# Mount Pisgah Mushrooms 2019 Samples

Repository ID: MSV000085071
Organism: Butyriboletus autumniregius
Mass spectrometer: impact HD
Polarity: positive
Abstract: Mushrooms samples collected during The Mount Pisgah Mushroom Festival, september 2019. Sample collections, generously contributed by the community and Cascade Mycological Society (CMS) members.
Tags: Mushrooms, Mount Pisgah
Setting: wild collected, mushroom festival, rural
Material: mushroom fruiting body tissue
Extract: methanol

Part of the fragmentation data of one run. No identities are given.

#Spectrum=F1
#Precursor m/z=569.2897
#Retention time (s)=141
No.	Product m/z	rel_int
1	323.1839	1000
2	353.1974	558
3	295.1746	363
4	324.1857	270
5	354.2045	234
6	164.0866	205
7	129.0768	197
8	335.1856	197
9	185.0789	186
10	313.1858	158
11	371.2096	158
12	515.2534	156
13	178.1041	155
14	230.1226	148
15	307.1888	129
16	210.0935	118
17	138.0322	117
18	213.1115	111
19	84.9984	105
20	299.1320	99
21	323.1361	92
22	186.0820	89
23	275.1479	78
24	144.0390	76
25	161.0722	76
26	145.0247	75
27	283.1322	74
28	212.1124	73

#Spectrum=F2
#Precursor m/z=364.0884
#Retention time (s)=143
No.	Product m/z	rel_int
1	261.0183	1000
2	262.0211	125
3	320.0943	120
4	286.9989	52
5	263.0173	46
6	277.0131	38
7	305.0101	37
8	207.9880	19
9	321.0975	16
10	136.9987	15
11	168.9759	15
12	259.0026	12
13	125.9986	12
14	86.0670	11
15	185.0770	11

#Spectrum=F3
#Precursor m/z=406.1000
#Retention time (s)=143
No.	Product m/z	rel_int
1	303.0314	1000
2	362.1076	453
3	247.0384	288
4	304.0341	153
5	152.9778	153
6	136.9918	84
7	363.1105	74
8	214.0566	54
9	305.0300	52
10	275.0363	50
11	248.0418	45
12	95.0314	43
13	188.0501	42
14	319.0255	42
15	323.1866	40
16	127.0074	37
17	230.1227	37
18	139.0272	28
19	189.0593	27
20	124.9907	26
21	406.0992	26
22	364.1095	23
23	121.0137	22
24	164.0848	21
25	153.9803	20
26	149.0003	19
27	150.0081	19
28	347.0241	18

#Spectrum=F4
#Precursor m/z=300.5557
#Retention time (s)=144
No.	Product m/z	rel_int
1	185.0781	1000
2	125.9994	447
3	298.0349	418
4	242.0418	365
5	270.0382	274
6	170.0535	242
7	149.0002	228
8	150.0076	224
9	229.0709	144
10	127.0065	141
11	186.0827	134
12	176.9974	134
13	271.0445	102
14	269.0306	94
15	280.0232	84
16	252.0263	83
17	299.0395	81
18	253.0340	61
19	243.0458	56
20	297.0278	55
21	123.0183	52
22	121.0027	50
23	151.9810	50
24	275.0338	48
25	281.0303	46
26	254.0417	42
27	247.0387	40
28	124.9908	39

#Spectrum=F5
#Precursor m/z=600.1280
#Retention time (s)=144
No.	Product m/z	rel_int
1	538.1252	1000
2	556.1360	949
3	479.0500	891
4	453.0697	536
5	512.1451	498
6	539.1292	309
7	127.0072	282
8	557.1392	276
9	480.0536	257
10	301.0159	254
11	423.0584	205
12	185.0779	167
13	497.0611	163
14	451.0544	160
15	513.1484	155
16	454.0730	143
17	405.0478	119
18	285.0198	118
19	558.1375	95
20	540.1266	90
21	600.1269	82
22	395.0628	80
23	425.0725	77
24	435.0594	71
25	481.0509	71
26	424.0629	60
27	247.0379	53
28	498.0639	50

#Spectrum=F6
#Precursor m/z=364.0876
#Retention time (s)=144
No.	Product m/z	rel_int
1	261.0183	1000
2	320.0950	139
3	262.0214	124
4	263.0161	49
5	168.9739	25
6	277.0147	24
7	136.9988	22
8	321.0983	16
9	205.0256	16
10	287.0002	16

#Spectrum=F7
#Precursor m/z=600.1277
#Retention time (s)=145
No.	Product m/z	rel_int
1	479.0500	1000
2	538.1254	990
3	556.1362	904
4	453.0701	543
5	512.1458	508
6	127.0070	404
7	301.0150	340
8	423.0585	309
9	539.1283	302
10	480.0533	286
11	557.1390	264
12	185.0783	233
13	451.0537	200
14	497.0602	166
15	477.0341	164
16	454.0722	156
17	405.0472	146
18	285.0204	139
19	513.1478	133
20	395.0622	112
21	540.1273	95
22	425.0693	88
23	536.1091	87
24	435.0609	81
25	481.0517	80
26	495.0463	79
27	424.0616	78
28	421.0420	76

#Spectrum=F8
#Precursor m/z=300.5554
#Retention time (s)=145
No.	Product m/z	rel_int
1	185.0783	1000
2	125.9990	512
3	242.0421	409
4	298.0345	369
5	270.0376	272
6	148.9999	267
7	170.0534	245
8	150.0082	225
9	127.0067	164
10	229.0708	161
11	176.9976	153
12	186.0831	150
13	269.0299	130
14	271.0443	110
15	252.0262	92
16	280.0226	87
17	297.0276	80
18	299.0392	79
19	253.0339	69
20	123.0177	65
21	275.0334	63
22	243.0454	54
23	121.0028	53
24	281.0307	53
25	254.0411	49
26	255.0490	49
27	247.0379	47
28	151.9808	44

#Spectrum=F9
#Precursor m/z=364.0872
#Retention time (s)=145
No.	Product m/z	rel_int
1	261.0182	1000
2	262.0208	125
3	320.0950	121
4	263.0157	47
5	168.9742	29
6	136.9997	28
7	277.0142	24
8	321.0983	19
9	205.0238	16
10	125.9990	12
11	228.0372	12
12	166.9583	11
13	286.9991	10

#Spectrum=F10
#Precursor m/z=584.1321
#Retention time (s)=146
No.	Product m/z	rel_int
1	463.0542	1000
2	522.1307	901
3	540.1402	606
4	301.0157	480
5	185.0784	412
6	464.0583	309
7	407.0621	293
8	523.1340	291
9	437.0748	250
10	389.0529	242
11	541.1458	215
12	127.0076	204
13	496.1496	199
14	481.0642	164
15	379.0663	87
16	408.0670	86
17	524.1359	81
18	302.0181	80
19	497.1541	75
20	435.0601	73
21	285.0199	73
22	542.1402	69
23	186.0855	68
24	390.0551	67
25	465.0578	66
26	479.0470	65
27	482.0659	56
28	341.1402	48

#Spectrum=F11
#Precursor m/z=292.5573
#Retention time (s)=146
No.	Product m/z	rel_int
1	185.0780	1000
2	226.0453	726
3	282.0383	632
4	125.9993	553
5	254.0418	417
6	170.0539	319
7	229.0709	242
8	133.0044	216
9	127.0053	179
10	129.0769	148
11	186.0817	145
12	148.9995	143
13	253.0341	137
14	283.0450	130
15	161.0015	115
16	227.0514	111
17	176.9978	82
18	124.9904	74
19	255.0440	73
20	98.9857	71
21	247.0364	65
22	150.0094	61
23	105.0052	60
24	258.0191	57
25	151.9813	56
26	116.0431	55
27	228.0545	54
28	275.0336	53

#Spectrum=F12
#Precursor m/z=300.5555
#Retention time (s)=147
No.	Product m/z	rel_int
1	185.0785	1000
2	242.0413	385
3	125.9989	378
4	298.0330	315
5	270.0375	296
6	149.0004	294
7	127.0068	274
8	150.0080	231
9	170.0540	206
10	176.9978	189
11	229.0715	136
12	186.0833	129
13	247.0372	127
14	225.0096	126
15	151.9803	125
16	271.0452	99
17	253.0310	89
18	86.0662	87
19	241.0311	84
20	273.0166	84
21	120.0566	80
22	280.0245	80
23	197.0675	79
24	188.0082	77
25	299.0374	73
26	132.0798	70
27	163.0162	70
28	227.0546	69

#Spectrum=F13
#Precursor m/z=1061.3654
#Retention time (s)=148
No.	Product m/z	rel_int
1	279.1092	1000
2	213.0579	802
3	441.1693	559
4	297.1208	351
5	337.1181	330
6	459.1800	315
7	280.1118	169
8	442.1725	141
9	291.1094	138
10	321.1210	131
11	319.1069	120
12	261.0982	98
13	214.0604	94
14	460.1837	87
15	197.0623	84
16	309.0710	74
17	133.0251	71
18	338.1209	69
19	573.2120	67
20	219.0845	57
21	298.1249	54
22	233.1010	49
23	115.0130	47
24	140.9947	47
25	291.0584	47
26	375.1344	46
27	159.0072	46
28	357.1234	43

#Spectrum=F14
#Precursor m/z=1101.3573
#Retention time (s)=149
No.	Product m/z	rel_int
1	1101.3580	1000
2	279.1098	83
3	441.1752	78
4	213.0585	71
5	939.3042	62
6	442.1741	58
7	297.1219	50
8	280.1155	49
9	337.1168	38
10	459.1831	37
11	460.1866	30
12	1083.3333	23
13	298.1264	20
14	574.2255	20
15	214.0624	20
16	1057.3701	19
17	338.1195	18
18	429.1688	18
19	1099.2936	17
20	940.3081	16
21	321.1252	15
22	631.2126	15
23	281.1150	15
24	461.1844	14
25	291.1140	13
26	159.0069	13
27	251.1092	12
28	319.1166	12

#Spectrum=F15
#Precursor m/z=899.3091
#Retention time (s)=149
No.	Product m/z	rel_int
1	279.1085	1000
2	213.0572	831
3	631.2180	490
4	441.1711	351
5	896.3243	301
6	337.1190	280
7	297.1215	262
8	895.3041	167
9	173.0747	137
10	214.0612	137
11	897.3161	136
12	280.1160	136
13	197.0611	129
14	321.1225	124
15	459.1780	118
16	261.0986	115
17	233.1030	110
18	591.2203	104
19	213.1036	87
20	133.0234	81
21	185.0763	81
22	319.1025	79
23	442.1746	71
24	187.0884	69
25	291.1096	66
26	338.1192	66
27	186.0574	63
28	632.2157	59

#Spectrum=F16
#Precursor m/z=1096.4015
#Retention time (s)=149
No.	Product m/z	rel_int
1	459.1791	1000
2	441.1702	934
3	279.1097	806
4	213.0578	595
5	337.1179	514
6	631.2205	443
7	297.1180	311
8	442.1708	249
9	939.3077	233
10	321.1227	184
11	591.2248	176
12	214.0620	171
13	319.1068	169
14	280.1116	164
15	632.2274	162
16	488.2690	149
17	573.2139	148
18	460.1877	141
19	261.0969	127
20	429.1702	122
21	197.0646	118
22	233.0974	117
23	613.2177	112
24	265.0795	107
25	219.0887	105
26	159.0075	100
27	411.1675	96
28	229.0572	93

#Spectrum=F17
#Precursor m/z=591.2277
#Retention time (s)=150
No.	Product m/z	rel_int
1	213.0581	1000
2	441.1687	260
3	279.1089	242
4	195.0465	170
5	261.0970	154
6	159.0586	138
7	215.0884	137
8	173.0753	134
9	214.0615	119
10	187.0918	108
11	233.1004	106
12	151.0521	105
13	145.0776	105
14	197.0630	104
15	191.0872	101
16	159.0947	98
17	251.1126	82
18	161.0742	77
19	133.0397	76
20	167.0491	76
21	123.0547	65
22	442.1727	61
23	111.0166	60
24	189.0713	59
25	205.1037	56
26	95.0202	56
27	127.0135	55
28	147.0562	53

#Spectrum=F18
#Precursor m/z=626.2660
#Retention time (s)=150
No.	Product m/z	rel_int
1	213.0581	1000
2	623.0312	952
3	441.1697	776
4	613.2086	516
5	591.2258	414
6	279.1085	301
7	624.0351	242
8	261.0971	188
9	442.1731	177
10	481.1650	150
11	214.0608	115
12	337.1159	107
13	592.2300	107
14	233.1004	102
15	173.0753	101
16	159.0578	97
17	297.1208	67
18	191.0866	67
19	437.1725	66
20	195.0454	65
21	215.0890	62
22	235.1165	62
23	541.0050	56
24	251.1142	55
25	280.1153	54
26	187.0926	51
27	197.0629	49
28	189.0732	49

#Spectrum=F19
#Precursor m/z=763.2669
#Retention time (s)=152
No.	Product m/z	rel_int
1	763.2664	1000
2	745.2555	276
3	746.2598	111
4	213.0585	38
5	747.2624	25
6	701.2677	24
7	441.1687	21
8	149.0224	21
9	760.2535	20
10	279.1114	18
11	481.1664	16
12	442.1747	16
13	761.2310	15
14	760.7578	14
15	214.0621	13
16	459.1790	9
17	751.2501	9
18	725.2791	8
19	702.2699	8
20	443.1769	8
21	261.0985	8
22	381.1071	8
23	497.1304	8
24	115.0122	7
25	133.0246	7
26	705.1920	6
27	751.7522	6
28	321.1225	6

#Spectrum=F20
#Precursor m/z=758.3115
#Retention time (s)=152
No.	Product m/z	rel_int
1	213.0574	1000
2	441.1707	841
3	745.2567	476
4	459.1794	475
5	279.1096	374
6	723.2742	317
7	149.0211	296
8	321.1216	270
9	337.1169	217
10	442.1736	205
11	297.1211	194
12	591.2285	164
13	261.0974	135
14	724.2780	129
15	460.1838	126
16	214.0623	106
17	233.1006	106
18	237.0965	86
19	115.0124	81
20	133.0241	80
21	280.1136	74
22	251.1132	73
23	375.1355	72
24	191.0873	71
25	291.1106	69
26	265.0777	66
27	303.1113	60
28	592.2325	60

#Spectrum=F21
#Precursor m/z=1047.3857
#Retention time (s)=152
No.	Product m/z	rel_int
1	459.1810	1000
2	279.1090	753
3	297.1212	596
4	441.1690	556
5	213.0585	519
6	163.0383	344
7	295.0894	317
8	233.1000	281
9	191.0868	260
10	460.1836	234
11	173.0760	228
12	337.1178	220
13	265.0774	192
14	591.2286	181
15	229.0542	159
16	251.1137	159
17	145.0258	157
18	133.0251	145
19	219.0840	145
20	247.0666	141
21	127.0128	133
22	442.1705	133
23	469.1646	128
24	237.0953	124
25	259.0649	124
26	395.1624	123
27	241.0565	121
28	321.1233	119

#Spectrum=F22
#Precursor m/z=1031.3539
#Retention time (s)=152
No.	Product m/z	rel_int
1	279.1098	1000
2	213.0578	917
3	411.1569	612
4	429.1685	601
5	297.1197	456
6	337.1175	294
7	321.1256	224
8	327.0986	219
9	319.1056	197
10	393.1473	184
11	441.1709	183
12	291.1093	179
13	280.1150	178
14	115.0116	169
15	214.0619	151
16	645.1999	147
17	763.2680	134
18	197.0610	128
19	261.0992	128
20	412.1661	122
21	293.1044	114
22	407.2349	112
23	605.2023	109
24	303.1091	97
25	389.2221	96
26	191.0868	93
27	219.0839	92
28	430.1771	91

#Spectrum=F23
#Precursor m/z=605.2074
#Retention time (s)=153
No.	Product m/z	rel_int
1	213.0580	1000
2	441.1701	260
3	279.1095	230
4	195.0465	171
5	261.0976	171
6	215.0889	128
7	214.0615	125
8	173.0750	118
9	159.0585	108
10	233.1006	103
11	145.0777	93
12	151.0528	93
13	187.0912	92
14	159.0946	84
15	167.0487	76
16	197.0637	72
17	191.0872	70
18	133.0400	67
19	442.1724	62
20	123.0549	57
21	189.0715	56
22	161.0739	54
23	111.0175	54
24	95.0199	51
25	251.1121	51
26	155.0114	50
27	161.0374	49
28	127.0138	46

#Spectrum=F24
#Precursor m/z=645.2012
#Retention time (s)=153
No.	Product m/z	rel_int
1	645.2006	1000
2	627.1895	525
3	463.1530	174
4	628.1916	152
5	481.1627	88
6	213.0581	67
7	441.1692	41
8	419.1607	38
9	464.1560	35
10	629.1957	34
11	583.1972	32
12	443.1757	29
13	482.1688	29
14	214.0634	20
15	359.0998	20
16	442.1712	18
17	301.0929	18
18	279.1069	17
19	214.9971	15
20	233.1001	14
21	261.1011	14
22	457.1245	13
23	607.2079	13
24	187.0024	13
25	185.0788	12
26	605.2049	11
27	523.1777	11
28	437.1696	10

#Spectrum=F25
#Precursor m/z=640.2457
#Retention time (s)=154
No.	Product m/z	rel_int
1	213.0584	1000
2	441.1703	707
3	605.2065	323
4	627.1882	246
5	279.1102	202
6	442.1733	168
7	261.0979	118
8	214.0626	107
9	606.2092	86
10	463.1539	81
11	233.0998	75
12	159.0585	64
13	215.0889	63
14	195.0460	63
15	159.0956	57
16	187.0925	51
17	251.1115	50
18	173.0737	49
19	145.0784	48
20	481.1624	47
21	337.1204	45
22	280.1123	45
23	145.0253	44
24	235.1153	44
25	297.1220	41
26	161.0757	35
27	319.1074	33
28	111.0177	32

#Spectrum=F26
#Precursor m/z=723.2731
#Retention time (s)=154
No.	Product m/z	rel_int
1	213.0580	1000
2	279.1080	459
3	441.1696	290
4	149.0218	206
5	442.1746	142
6	233.1006	139
7	297.1201	128
8	261.0979	116
9	191.0882	110
10	214.0645	108
11	280.1136	108
12	459.1786	108
13	321.1223	105
14	173.0748	104
15	337.1212	101
16	319.1075	97
17	291.1085	88
18	219.0846	83
19	195.0464	78
20	185.0812	69
21	127.0126	68
22	251.1138	67
23	161.0734	66
24	145.0779	65
25	297.0627	64
26	215.0892	63
27	303.1115	61
28	115.0118	61

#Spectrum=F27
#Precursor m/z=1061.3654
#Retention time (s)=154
No.	Product m/z	rel_int
1	1057.3676	1000
2	1058.3711	971
3	279.1090	463
4	459.1812	444
5	441.1706	435
6	1059.3728	390
7	297.1213	389
8	213.0579	269
9	233.1013	191
10	337.1178	182
11	173.0757	166
12	460.1844	146
13	191.0872	141
14	251.1134	105
15	280.1130	85
16	442.1739	83
17	219.0845	82
18	261.0977	78
19	237.0965	74
20	133.0246	71
21	321.1227	69
22	413.1729	69
23	303.1107	65
24	395.1640	65
25	298.1239	60
26	115.0131	58
27	469.1656	58
28	537.1940	56

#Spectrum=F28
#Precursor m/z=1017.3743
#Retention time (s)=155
No.	Product m/z	rel_int
1	279.1093	1000
2	213.0579	782
3	441.1696	581
4	459.1805	411
5	297.1210	394
6	337.1183	355
7	280.1132	156
8	321.1219	142
9	291.1099	130
10	442.1729	127
11	319.1068	124
12	265.0771	96
13	229.0534	96
14	460.1835	94
15	261.0974	91
16	211.0423	87
17	197.0623	86
18	247.0659	84
19	573.2166	83
20	214.0615	81
21	298.1245	68
22	295.0907	63
23	451.1542	63
24	469.1653	62
25	338.1218	60
26	163.0377	56
27	263.1130	54
28	191.0872	51

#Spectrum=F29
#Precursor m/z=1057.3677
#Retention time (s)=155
No.	Product m/z	rel_int
1	1057.3679	1000
2	213.0579	113
3	441.1700	88
4	279.1090	87
5	459.1786	82
6	297.1219	62
7	442.1741	53
8	337.1183	46
9	460.1867	36
10	280.1104	33
11	429.1677	23
12	321.1200	23
13	443.1749	21
14	229.0513	20
15	763.2673	20
16	601.2066	19
17	537.1585	18
18	214.0620	18
19	191.0881	17
20	461.1880	17
21	411.1581	16
22	219.0848	16
23	1054.3630	16
24	338.1227	15
25	528.1561	15
26	298.1229	14
27	377.1385	13
28	265.0758	12

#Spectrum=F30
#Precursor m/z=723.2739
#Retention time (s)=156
No.	Product m/z	rel_int
1	213.0580	1000
2	441.1699	376
3	279.1096	294
4	261.0967	133
5	337.1179	126
6	233.1007	115
7	214.0609	113
8	173.0749	110
9	191.0875	102
10	442.1720	94
11	297.1216	91
12	459.1790	82
13	215.0892	80
14	195.0464	75
15	133.0258	74
16	251.1119	73
17	159.0587	68
18	145.0778	67
19	197.0632	67
20	115.0126	66
21	149.0214	64
22	321.1204	61
23	237.0967	59
24	291.1093	58
25	219.0837	54
26	187.0912	53
27	280.1121	53
28	189.0722	50

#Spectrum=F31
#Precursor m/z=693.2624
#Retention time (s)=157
No.	Product m/z	rel_int
1	213.0577	1000
2	279.1106	421
3	411.1569	289
4	149.0217	244
5	261.0992	203
6	195.0461	155
7	115.0119	154
8	631.2213	144
9	233.1004	142
10	214.0625	142
11	647.1879	139
12	215.0901	117
13	219.0842	115
14	187.0917	106
15	145.0780	106
16	173.0749	103
17	191.0861	98
18	159.0588	90
19	291.1123	87
20	251.1145	84
21	441.1439	83
22	297.1202	79
23	275.1124	76
24	280.1125	76
25	429.1678	75
26	151.0529	73
27	161.0722	71
28	685.2358	70

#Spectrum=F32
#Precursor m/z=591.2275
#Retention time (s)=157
No.	Product m/z	rel_int
1	173.0750	1000
2	213.0579	976
3	191.0871	762
4	145.0779	713
5	279.1089	641
6	233.1008	627
7	215.0887	469
8	147.0573	412
9	261.0978	409
10	219.0842	393
11	161.0743	390
12	251.1127	338
13	95.0201	330
14	201.0727	323
15	159.0583	315
16	177.0703	308
17	221.0631	307
18	179.0494	275
19	187.0915	267
20	127.0139	261
21	153.0683	254
22	135.0562	244
23	297.1204	238
24	167.0486	235
25	149.0732	222
26	205.1035	220
27	133.0404	200
28	189.0711	193

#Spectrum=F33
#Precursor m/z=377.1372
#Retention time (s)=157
No.	Product m/z	rel_int
1	243.0720	1000
2	236.1337	590
3	377.1379	381
4	172.0658	256
5	185.0768	165
6	129.0778	162
7	244.0733	155
8	186.0886	131
9	127.0077	128
10	216.0583	123
11	110.0406	121
12	70.0330	108
13	166.0638	108
14	120.0541	104
15	141.0779	93
16	275.0783	89
17	213.0512	88
18	276.0838	81
19	91.0249	73
20	177.0679	69
21	84.0498	68
22	230.1170	68
23	114.0278	66
24	131.0550	66
25	166.0311	66
26	197.0788	66
27	128.0469	64
28	130.0307	64

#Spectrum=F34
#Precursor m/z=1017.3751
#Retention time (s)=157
No.	Product m/z	rel_int
1	411.1575	1000
2	429.1680	896
3	279.1094	748
4	213.0570	738
5	443.1837	503
6	297.1205	350
7	337.1175	342
8	393.1475	172
9	425.1732	165
10	197.0607	162
11	575.1954	158
12	430.1695	154
13	459.1815	152
14	321.1214	151
15	229.0546	149
16	441.1671	148
17	1009.3430	146
18	261.1005	138
19	543.2049	129
20	412.1603	128
21	247.0657	127
22	327.0961	127
23	211.0428	126
24	291.1100	121
25	561.2103	117
26	265.0776	117
27	444.1904	116
28	600.1308	115

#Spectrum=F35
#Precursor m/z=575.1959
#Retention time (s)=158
No.	Product m/z	rel_int
1	213.0581	1000
2	195.0460	193
3	115.0123	187
4	215.0888	169
5	261.0973	168
6	279.1089	162
7	411.1578	162
8	159.0583	143
9	173.0755	136
10	214.0617	126
11	187.0919	117
12	233.1010	112
13	145.0784	105
14	159.0949	100
15	151.0523	95
16	167.0488	88
17	133.0404	80
18	197.0656	75
19	111.0173	71
20	191.0871	68
21	123.0550	61
22	161.0379	61
23	205.1035	58
24	161.0743	57
25	189.0718	53
26	327.0959	51
27	187.0559	51
28	251.1129	49

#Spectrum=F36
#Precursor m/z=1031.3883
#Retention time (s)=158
No.	Product m/z	rel_int
1	443.1854	1000
2	425.1747	486
3	197.0620	273
4	444.1892	224
5	263.1137	158
6	281.1250	134
7	221.1001	119
8	426.1782	118
9	287.1147	96
10	321.1226	89
11	575.2320	86
12	163.0385	84
13	305.1269	74
14	295.0898	63
15	359.1404	59
16	521.2003	57
17	467.1861	54
18	265.0776	52
19	133.0249	51
20	145.0264	50
21	429.1697	50
22	247.0657	50
23	377.1516	47
24	557.2200	47
25	229.0539	45
26	411.1572	43
27	235.1171	43
28	445.1906	42

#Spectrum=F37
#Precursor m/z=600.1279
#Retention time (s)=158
No.	Product m/z	rel_int
1	538.1254	1000
2	479.0502	678
3	556.1364	590
4	539.1287	319
5	423.0580	271
6	512.1456	260
7	185.0784	221
8	127.0073	212
9	480.0534	207
10	482.1342	187
11	453.0692	187
12	557.1396	179
13	186.0852	106
14	540.1279	96
15	497.0602	90
16	451.0541	86
17	513.1484	82
18	424.0627	77
19	481.0512	62
20	356.9970	61
21	600.1272	60
22	558.1385	57
23	454.0726	56
24	367.0672	54
25	483.1375	53
26	301.0162	50
27	425.0695	47
28	213.0578	37

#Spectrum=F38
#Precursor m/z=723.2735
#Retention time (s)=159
No.	Product m/z	rel_int
1	213.0580	1000
2	149.0216	642
3	279.1090	569
4	173.0756	443
5	191.0876	439
6	233.1008	355
7	297.1217	328
8	251.1138	293
9	145.0778	285
10	215.0879	280
11	219.0836	243
12	441.1677	233
13	261.0980	230
14	221.0620	207
15	115.0125	190
16	161.0730	181
17	337.1184	166
18	189.0710	155
19	280.1154	150
20	201.0715	145
21	127.0130	143
22	411.1589	141
23	153.0685	140
24	195.0463	130
25	291.1096	129
26	214.0639	128
27	187.0914	127
28	263.1109	126

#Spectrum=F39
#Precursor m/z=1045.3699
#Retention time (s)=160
No.	Product m/z	rel_int
1	443.1857	1000
2	425.1746	781
3	197.0621	321
4	444.1894	245
5	263.1134	213
6	426.1784	175
7	281.1254	165
8	221.1001	160
9	321.1225	146
10	287.1152	123
11	359.1397	117
12	521.1989	115
13	305.1266	95
14	467.1868	72
15	377.1522	69
16	575.2319	65
17	235.1170	62
18	140.9942	58
19	133.0248	55
20	539.2102	53
21	557.2209	53
22	341.1290	49
23	503.1886	46
24	445.1913	45
25	417.1475	42
26	97.0001	38
27	159.0069	36
28	115.0125	35

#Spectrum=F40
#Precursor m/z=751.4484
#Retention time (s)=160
No.	Product m/z	rel_int
1	751.4484	1000
2	131.0570	313
3	425.1738	289
4	507.2988	285
5	375.2156	257
6	489.2882	244
7	197.0618	209
8	263.1130	205
9	263.1459	195
10	245.1334	132
11	86.0305	111
12	637.3757	108
13	221.1012	107
14	748.2748	100
15	443.1855	95
16	217.1378	87
17	393.2285	81
18	321.1213	80
19	508.3028	79
20	426.1767	77
21	114.0285	72
22	235.1174	71
23	226.1019	66
24	113.0430	63
25	287.1155	58
26	281.1247	58
27	490.2913	55
28	357.2059	55

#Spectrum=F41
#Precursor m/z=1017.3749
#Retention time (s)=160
No.	Product m/z	rel_int
1	459.1812	1000
2	279.1097	942
3	297.1209	771
4	441.1704	710
5	213.0579	618
6	191.0866	332
7	233.1009	327
8	337.1178	289
9	173.0754	282
10	247.0659	266
11	229.0539	241
12	460.1836	232
13	219.0840	215
14	211.0427	211
15	469.1673	203
16	591.2288	196
17	442.1732	174
18	265.0779	173
19	251.1125	173
20	261.0985	172
21	97.0004	148
22	280.1120	139
23	395.1636	127
24	133.0252	127
25	163.0389	125
26	237.0955	124
27	298.1254	123
28	303.1104	121

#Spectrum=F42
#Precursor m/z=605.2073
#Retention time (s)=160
No.	Product m/z	rel_int
1	213.0581	1000
2	173.0750	791
3	191.0874	743
4	145.0776	717
5	233.1010	563
6	279.1093	498
7	215.0889	412
8	261.0976	391
9	219.0850	387
10	147.0574	364
11	161.0747	345
12	159.0588	333
13	187.0921	315
14	221.0636	291
15	201.0714	279
16	179.0496	272
17	251.1122	268
18	135.0557	253
19	153.0683	239
20	167.0489	232
21	177.0704	231
22	95.0201	212
23	127.0137	206
24	189.0709	200
25	205.1035	195
26	297.1204	183
27	159.0944	177
28	145.0264	162

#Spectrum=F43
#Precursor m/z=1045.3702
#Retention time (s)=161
No.	Product m/z	rel_int
1	443.1855	1000
2	425.1748	816
3	197.0621	419
4	263.1136	264
5	444.1890	232
6	221.1001	205
7	281.1251	191
8	426.1784	179
9	321.1232	162
10	287.1152	133
11	305.1264	100
12	359.1393	98
13	521.1983	91
14	133.0248	84
15	467.1865	83
16	235.1162	81
17	377.1504	64
18	395.1639	63
19	575.2339	55
20	140.9945	54
21	97.0005	52
22	341.1279	51
23	557.2213	49
24	145.0266	45
25	191.0879	43
26	417.1490	42
27	159.0076	42
28	264.1166	40

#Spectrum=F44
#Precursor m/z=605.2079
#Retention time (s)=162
No.	Product m/z	rel_int
1	602.2127	1000
2	191.0872	442
3	213.0576	420
4	173.0748	419
5	279.1088	364
6	145.0773	308
7	197.0622	282
8	233.1024	270
9	603.2151	262
10	215.0883	260
11	219.0851	217
12	425.1765	193
13	147.0572	183
14	179.0504	170
15	251.1126	155
16	235.1166	153
17	161.0724	146
18	177.0701	139
19	159.0581	136
20	263.1144	136
21	127.0122	135
22	261.0969	132
23	470.1678	131
24	185.0782	126
25	203.0894	125
26	153.0673	123
27	187.0905	122
28	95.0198	112

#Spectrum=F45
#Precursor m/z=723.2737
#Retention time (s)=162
No.	Product m/z	rel_int
1	213.0579	1000
2	279.1089	626
3	191.0875	584
4	297.1217	503
5	173.0752	475
6	233.1008	461
7	251.1133	334
8	145.0773	318
9	441.1698	294
10	221.0636	294
11	115.0128	282
12	337.1179	273
13	219.0837	273
14	215.0890	264
15	261.0973	255
16	149.0218	234
17	197.0637	209
18	201.0722	208
19	95.0203	207
20	153.0688	201
21	177.0700	198
22	179.0493	183
23	159.0589	166
24	133.0254	162
25	205.1043	156
26	111.0170	149
27	113.0333	149
28	411.1604	149

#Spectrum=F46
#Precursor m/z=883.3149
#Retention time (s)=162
No.	Product m/z	rel_int
1	601.2099	1000
2	425.1744	426
3	880.3207	383
4	443.1859	334
5	879.3206	221
6	602.2099	188
7	197.0616	186
8	263.1125	182
9	881.3285	147
10	221.1002	120
11	395.1638	113
12	411.1588	91
13	281.1237	86
14	413.1769	82
15	444.1901	80
16	529.1623	77
17	426.1761	76
18	321.1212	68
19	204.0674	63
20	603.2111	63
21	733.2531	61
22	235.1147	58
23	279.1103	57
24	213.0584	56
25	115.0118	54
26	561.2131	51
27	429.1675	51
28	175.0923	51

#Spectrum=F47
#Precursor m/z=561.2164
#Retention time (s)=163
No.	Product m/z	rel_int
1	115.0124	1000
2	213.0588	759
3	191.0874	590
4	173.0749	555
5	145.0787	495
6	159.0581	457
7	233.1021	418
8	161.0741	373
9	197.0623	330
10	147.0577	314
11	221.0633	305
12	215.0903	290
13	201.0729	280
14	95.0203	276
15	187.0909	272
16	261.0985	271
17	219.0849	261
18	159.0946	232
19	177.0716	232
20	227.0757	228
21	411.1590	222
22	161.0370	211
23	167.0485	208
24	263.1137	203
25	279.1079	197
26	133.0403	191
27	174.0799	189
28	189.0713	187

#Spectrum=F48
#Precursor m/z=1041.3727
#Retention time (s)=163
No.	Product m/z	rel_int
1	1041.3722	1000
2	413.1742	202
3	414.1769	105
4	395.1633	81
5	1038.8634	55
6	1038.3680	51
7	443.1860	47
8	197.0610	45
9	396.1657	36
10	425.1743	36
11	1039.3629	32
12	529.1656	30
13	415.1800	30
14	263.1133	27
15	221.1003	27
16	281.1250	26
17	545.2215	23
18	287.1142	20
19	546.2231	19
20	520.1570	18
21	163.0392	16
22	115.0122	15
23	289.1055	15
24	1039.8665	14
25	491.1892	13
26	264.1183	13
27	529.6691	13
28	397.1697	13

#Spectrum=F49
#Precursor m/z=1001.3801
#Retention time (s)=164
No.	Product m/z	rel_int
1	443.1859	1000
2	425.1746	744
3	197.0621	388
4	413.1739	266
5	263.1137	238
6	444.1886	235
7	221.1004	192
8	281.1252	187
9	426.1781	180
10	287.1152	177
11	575.2318	151
12	395.1630	145
13	321.1226	142
14	305.1271	129
15	359.1404	106
16	557.2205	101
17	521.1990	97
18	467.1862	92
19	229.0542	86
20	247.0665	83
21	265.0782	73
22	377.1508	72
23	211.0425	71
24	235.1171	67
25	115.0125	66
26	453.1706	61
27	414.1778	58
28	163.0387	57

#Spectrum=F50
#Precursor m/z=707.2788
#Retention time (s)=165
No.	Product m/z	rel_int
1	425.1738	1000
2	197.0621	983
3	263.1126	626
4	221.1010	389
5	235.1166	348
6	149.0215	295
7	426.1766	282
8	321.1219	251
9	443.1862	218
10	175.0911	193
11	245.1013	166
12	203.0876	161
13	219.0836	147
14	287.1134	142
15	281.1245	131
16	115.0127	128
17	159.0589	121
18	113.0331	120
19	198.0654	119
20	179.0495	117
21	275.1134	113
22	305.1245	110
23	217.1057	109
24	95.0198	108
25	191.0888	106
26	145.0270	101
27	181.0655	99
28	189.1078	93

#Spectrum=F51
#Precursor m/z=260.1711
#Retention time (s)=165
No.	Product m/z	rel_int
1	84.9984	1000
2	99.0151	155
3	144.0793	116
4	260.1710	76
5	201.0935	70
6	86.0009	48
7	71.0538	25
8	84.0502	18
9	99.0526	17
10	145.0809	13
11	123.0550	13
12	133.0773	11
13	202.0985	11
14	111.0616	10
